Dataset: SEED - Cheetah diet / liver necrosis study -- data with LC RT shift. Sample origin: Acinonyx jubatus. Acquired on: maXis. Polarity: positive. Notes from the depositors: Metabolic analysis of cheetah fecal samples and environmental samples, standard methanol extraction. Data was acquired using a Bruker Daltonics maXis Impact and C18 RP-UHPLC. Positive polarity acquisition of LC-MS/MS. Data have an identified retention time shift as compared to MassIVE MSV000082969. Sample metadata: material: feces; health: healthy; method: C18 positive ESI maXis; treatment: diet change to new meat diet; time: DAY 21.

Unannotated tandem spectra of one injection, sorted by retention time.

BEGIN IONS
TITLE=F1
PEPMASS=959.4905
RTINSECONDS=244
216.098 9
228.134 8
229.119 8
246.145 9
295.140 12
313.151 17
333.177 9
430.230 100
431.233 20
543.315 9
END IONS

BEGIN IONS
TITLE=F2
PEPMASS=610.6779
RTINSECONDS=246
86.096 6
358.152 28
359.160 100
360.165 28
361.168 8
464.220 10
465.221 14
466.234 6
482.229 16
483.231 13
END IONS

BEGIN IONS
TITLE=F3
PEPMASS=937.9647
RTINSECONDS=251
175.121 6
229.093 8
332.158 6
343.137 8
390.209 8
564.325 7
824.390 8
841.418 100
842.421 35
843.418 11
END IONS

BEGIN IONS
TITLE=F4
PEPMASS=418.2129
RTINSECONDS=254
120.081 7
227.120 6
235.124 17
294.136 100
295.140 24
298.166 13
416.246 7
END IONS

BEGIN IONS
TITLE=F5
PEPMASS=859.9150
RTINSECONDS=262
229.090 13
242.147 6
323.171 9
345.144 6
452.212 7
589.260 7
592.323 8
685.315 100
686.318 36
687.321 8
END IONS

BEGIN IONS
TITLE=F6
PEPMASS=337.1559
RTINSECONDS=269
138.091 14
279.078 9
293.095 15
294.098 11
308.116 10
309.122 11
321.124 25
322.132 67
323.134 10
337.155 100
END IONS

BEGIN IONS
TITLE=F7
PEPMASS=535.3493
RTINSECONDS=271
109.075 15
124.087 12
153.067 10
170.093 44
197.140 22
224.098 12
241.130 56
499.331 10
517.343 9
535.349 100
END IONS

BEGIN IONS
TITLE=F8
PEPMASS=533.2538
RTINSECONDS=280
142.939 18
350.167 2
364.184 3
409.179 100
410.182 38
411.181 4
411.246 2
531.195 2
533.255 17
END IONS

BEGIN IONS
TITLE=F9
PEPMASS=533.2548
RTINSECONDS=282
126.021 5
142.938 34
233.107 3
337.251 4
409.179 100
410.182 40
411.189 6
462.271 11
531.201 5
533.256 20
END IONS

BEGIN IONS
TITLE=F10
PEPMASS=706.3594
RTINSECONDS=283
398.186 3
458.208 100
459.212 37
460.215 6
582.283 9
583.284 4
706.360 55
END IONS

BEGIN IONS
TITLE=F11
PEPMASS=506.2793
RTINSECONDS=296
107.086 5
213.163 7
245.153 4
337.254 8
338.256 4
355.264 100
356.268 28
373.272 7
413.266 46
431.277 8
END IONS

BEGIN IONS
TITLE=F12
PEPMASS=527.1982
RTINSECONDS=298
393.210 49
394.218 18
411.219 100
412.226 27
429.230 42
430.239 14
447.239 14
465.255 12
509.192 20
527.199 60
END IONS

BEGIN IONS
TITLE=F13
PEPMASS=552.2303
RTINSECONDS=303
393.208 16
395.225 80
396.229 17
411.223 26
413.235 100
414.242 31
431.246 38
493.194 82
494.195 26
511.204 63
END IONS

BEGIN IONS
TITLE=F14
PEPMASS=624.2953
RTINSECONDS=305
393.971 2
475.994 2
477.990 5
540.005 11
558.016 4
622.028 100
END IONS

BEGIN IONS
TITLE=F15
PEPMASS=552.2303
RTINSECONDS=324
395.226 69
396.229 21
413.236 89
414.239 22
431.250 39
493.193 100
494.197 31
511.203 87
512.208 31
529.215 41
END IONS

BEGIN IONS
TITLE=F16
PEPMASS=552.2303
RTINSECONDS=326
395.226 87
413.238 100
414.240 28
431.246 33
493.192 86
494.196 26
511.203 91
512.205 33
529.214 74
530.220 26
END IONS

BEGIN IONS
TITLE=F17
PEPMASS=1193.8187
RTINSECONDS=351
413.266 100
414.270 26
415.272 4
431.277 3
605.396 5
605.897 4
803.542 15
804.545 8
805.548 2
END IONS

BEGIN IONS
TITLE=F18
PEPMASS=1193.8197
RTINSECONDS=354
411.249 33
412.255 6
413.266 100
414.269 32
415.274 6
431.278 4
801.524 7
802.533 4
803.538 7
804.539 4
END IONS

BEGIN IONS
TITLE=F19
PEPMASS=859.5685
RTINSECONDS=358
411.251 40
412.254 13
413.264 29
433.230 16
437.194 50
438.196 23
469.214 20
469.292 19
471.308 100
472.310 17
END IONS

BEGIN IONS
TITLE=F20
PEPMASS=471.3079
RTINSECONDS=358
411.220 15
427.212 11
428.219 9
429.230 18
433.236 13
435.244 13
445.230 15
447.239 26
469.293 54
471.311 100
END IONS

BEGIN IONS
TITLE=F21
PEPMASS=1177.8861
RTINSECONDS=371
339.269 6
357.279 100
358.283 26
359.286 3
373.274 3
375.290 17
376.293 5
767.582 2
785.592 12
786.596 6
END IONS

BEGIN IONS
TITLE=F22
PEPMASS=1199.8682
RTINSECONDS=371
413.267 76
414.270 22
415.283 100
416.286 25
417.289 4
433.293 13
434.297 3
807.574 17
808.578 9
809.581 2
END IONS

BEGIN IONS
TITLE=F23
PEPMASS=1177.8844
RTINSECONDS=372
339.269 6
355.264 8
357.279 100
358.283 29
373.274 12
374.278 4
375.289 14
376.293 4
783.577 4
785.591 8
END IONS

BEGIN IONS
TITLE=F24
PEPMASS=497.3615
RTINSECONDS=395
121.102 6
149.132 7
179.073 10
189.167 6
203.179 7
219.172 7
245.189 7
263.207 10
439.361 6
497.360 100
END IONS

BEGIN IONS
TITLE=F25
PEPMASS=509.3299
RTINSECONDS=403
165.091 55
166.094 10
205.124 24
245.048 100
285.081 19
286.082 8
455.315 8
471.277 6
477.298 6
489.292 15
END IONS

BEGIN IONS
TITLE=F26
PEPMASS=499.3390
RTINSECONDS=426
125.029 3
397.241 14
415.253 24
416.256 3
433.262 33
434.273 5
451.271 33
452.277 5
497.357 6
499.340 100
END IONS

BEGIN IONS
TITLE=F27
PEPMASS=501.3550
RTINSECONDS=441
133.084 2
345.243 2
499.342 10
501.354 100
END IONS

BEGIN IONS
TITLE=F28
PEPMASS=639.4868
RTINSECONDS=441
321.208 22
339.222 100
340.224 18
345.232 5
357.232 98
358.233 17
375.243 37
501.359 7
639.488 25
END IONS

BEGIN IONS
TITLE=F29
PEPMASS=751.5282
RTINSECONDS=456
226.953 5
590.422 100
591.424 46
592.435 24
593.449 7
608.430 18
609.432 12
626.450 7
715.515 9
716.517 5
END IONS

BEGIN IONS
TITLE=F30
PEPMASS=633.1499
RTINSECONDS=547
123.042 7
223.066 6
225.058 7
227.043 4
301.063 6
356.072 4
357.066 9
358.070 4
361.028 5
633.150 100
END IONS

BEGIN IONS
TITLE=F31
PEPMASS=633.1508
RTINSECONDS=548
184.890 4
223.062 8
224.066 4
267.004 4
285.010 3
301.064 4
355.073 7
357.065 7
373.081 3
633.151 100
END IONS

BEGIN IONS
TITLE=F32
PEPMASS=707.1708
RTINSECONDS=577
225.060 3
284.818 3
299.060 3
355.066 2
357.071 4
359.027 4
360.033 3
707.169 100
END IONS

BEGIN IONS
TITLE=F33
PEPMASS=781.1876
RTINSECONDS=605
223.063 3
225.059 4
285.016 4
299.062 6
300.058 4
301.061 6
355.068 8
357.072 9
359.029 4
781.187 100
END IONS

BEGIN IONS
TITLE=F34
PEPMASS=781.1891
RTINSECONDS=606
181.083 3
267.152 3
299.066 5
301.061 3
355.073 7
356.072 4
357.071 9
429.085 4
777.484 3
781.187 100
END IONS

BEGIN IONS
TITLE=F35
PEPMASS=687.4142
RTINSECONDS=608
123.042 9
181.088 5
209.083 7
211.093 5
684.425 6
685.444 33
685.577 6
687.415 100
END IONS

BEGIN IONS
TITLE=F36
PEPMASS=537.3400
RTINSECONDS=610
179.071 9
282.279 37
283.278 12
318.791 17
336.801 14
363.791 12
371.163 8
408.792 11
535.329 16
537.340 100
END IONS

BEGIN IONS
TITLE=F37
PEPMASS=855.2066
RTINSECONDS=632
281.053 14
301.057 12
355.072 36
356.070 34
357.069 37
359.030 14
360.031 9
361.023 12
429.086 11
855.208 100
END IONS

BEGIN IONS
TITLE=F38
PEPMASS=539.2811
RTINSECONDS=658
123.041 12
139.073 7
181.086 9
195.098 9
237.111 10
279.164 11
282.281 25
537.262 15
537.342 100
539.280 10
END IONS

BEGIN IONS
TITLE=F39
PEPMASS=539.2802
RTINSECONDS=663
123.039 12
165.054 10
177.090 10
179.066 10
197.080 9
209.079 8
235.128 8
267.119 9
537.261 21
537.340 100
END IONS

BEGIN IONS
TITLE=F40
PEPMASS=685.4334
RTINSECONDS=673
90.976 10
123.044 10
158.965 12
197.081 11
235.126 7
237.110 10
239.087 8
683.424 8
683.623 7
685.436 100
END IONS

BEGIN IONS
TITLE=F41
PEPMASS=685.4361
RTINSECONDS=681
684.439 1
685.437 100
END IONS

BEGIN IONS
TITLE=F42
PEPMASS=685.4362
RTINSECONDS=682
685.436 100
END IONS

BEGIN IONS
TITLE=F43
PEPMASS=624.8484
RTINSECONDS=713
123.043 4
158.963 6
216.924 5
226.951 7
415.973 3
540.003 14
558.025 4
621.414 6
622.030 100
623.030 18
END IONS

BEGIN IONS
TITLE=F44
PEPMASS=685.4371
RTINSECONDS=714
107.968 5
123.039 4
158.968 5
216.926 6
226.951 7
251.125 4
683.320 4
683.447 5
683.641 6
685.434 100
END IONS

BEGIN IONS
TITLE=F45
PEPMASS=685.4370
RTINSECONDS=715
90.978 5
123.041 5
158.965 12
181.083 7
216.923 15
226.950 10
243.942 6
323.147 4
683.438 5
685.438 100
END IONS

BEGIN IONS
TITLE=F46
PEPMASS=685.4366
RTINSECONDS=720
90.978 10
107.966 6
123.042 7
158.963 19
216.923 15
218.921 7
226.951 20
325.134 5
683.423 10
685.435 100
END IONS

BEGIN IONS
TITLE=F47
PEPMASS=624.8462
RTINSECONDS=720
80.948 4
90.976 4
158.964 6
216.923 10
226.951 9
393.969 5
477.992 4
540.005 12
622.028 100
623.031 17
END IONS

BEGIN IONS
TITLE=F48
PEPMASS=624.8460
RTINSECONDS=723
90.976 4
158.965 5
200.953 3
216.923 6
218.924 3
226.953 12
477.990 4
540.008 10
622.027 100
623.035 17
END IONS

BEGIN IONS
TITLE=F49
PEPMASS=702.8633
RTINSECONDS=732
90.976 6
158.964 23
226.951 100
227.954 4
294.938 5
362.927 14
430.915 6
END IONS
